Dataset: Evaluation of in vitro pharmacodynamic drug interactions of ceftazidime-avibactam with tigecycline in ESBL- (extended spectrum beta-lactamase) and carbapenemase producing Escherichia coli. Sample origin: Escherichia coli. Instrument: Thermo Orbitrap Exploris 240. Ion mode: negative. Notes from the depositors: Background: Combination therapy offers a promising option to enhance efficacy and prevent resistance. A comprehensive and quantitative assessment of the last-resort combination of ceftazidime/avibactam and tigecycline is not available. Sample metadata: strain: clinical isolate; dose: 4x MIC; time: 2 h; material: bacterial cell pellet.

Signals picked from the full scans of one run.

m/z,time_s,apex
61.9890,754,6.6e4
450.8387,754,7.8e4
352.8617,754,7.8e4
96.9603,754,7.1e4
152.9865,755,4.3e5
336.8878,755,1.1e5
83.0252,756,3.5e5
73.0296,756,4.8e5
352.8503,756,1.1e5
234.9139,757,8.5e4
252.9245,757,8.5e4
191.0200,759,1.1e6
195.9060,759,6.2e5
155.0019,759,5.3e5
116.9287,759,3.2e5
192.9116,759,1.9e5
350.8611,759,9.1e4
272.8834,759,8.7e5
273.8833,759,1.8e5
191.0200,761,9.8e5
236.9530,761,5.6e5
237.9530,761,8.5e4
62.7836,761,8.0e4
196.9102,761,6.8e4
61.0181,762,2.1e6
133.0144,762,6.1e5
205.0355,762,2.2e5
196.9025,762,8.1e4
545.9811,762,6.8e4
165.0195,763,3.4e5
62.7838,763,1.4e5
179.0383,763,1.4e5
133.9919,763,1.1e5
587.0298,763,1.7e5
603.0036,763,7.6e4
685.0063,763,6.6e4
134.8948,764,7.2e5
448.0046,764,1.1e5
217.0831,764,5.7e5
168.9814,764,1.9e5
83.0252,765,3.6e5
106.0412,765,6.8e4
618.0853,766,3.2e5
259.0226,766,7.4e4
459.6841,766,7.0e4
322.0448,767,3.2e5
356.1721,767,6.3e4
83.0251,768,3.7e5
345.0081,769,7.5e4
246.0276,769,2.4e5
124.0197,769,1.8e5
248.0303,769,7.5e4
269.0128,770,2.2e5
366.9902,771,1.1e5
284.9868,771,1.0e5
246.0338,771,9.8e4
61.0182,771,2.0e6
155.0019,772,5.6e5
219.0624,772,3.6e5
233.0781,773,3.3e5
261.0381,773,7.5e4
71.0139,774,1.6e5
338.5445,776,6.0e5
146.9661,776,3.7e5
678.0949,776,1.8e5
115.0038,777,2.1e6
71.0139,777,6.5e5
155.0019,777,5.7e5
119.0171,777,3.2e5
83.0251,778,3.9e5
259.0225,778,9.1e4
61.0182,778,2.0e6
71.0139,779,6.5e5
65.0146,780,1.9e5
106.0412,780,1.1e5
289.0331,781,1.9e5
61.0181,781,2.0e6
83.0251,785,3.6e5
155.0019,785,6.0e5
374.0633,785,4.3e5
278.0006,785,1.9e5
374.5651,785,9.4e4
346.0272,785,7.0e4
250.9817,786,1.7e5
355.9784,786,7.7e4
639.1089,786,1.6e6
189.0519,786,6.8e5
286.9121,786,1.7e5
601.1622,786,7.7e4
288.9091,786,7.6e4
313.9311,787,2.8e5
362.0513,787,1.5e5
61.0182,788,1.9e6
83.0252,788,3.7e5
232.9248,788,1.1e5
252.9787,788,6.6e4
61.0181,789,1.9e6
179.0383,789,1.8e5
242.1512,791,1.5e5
423.0305,791,1.1e5
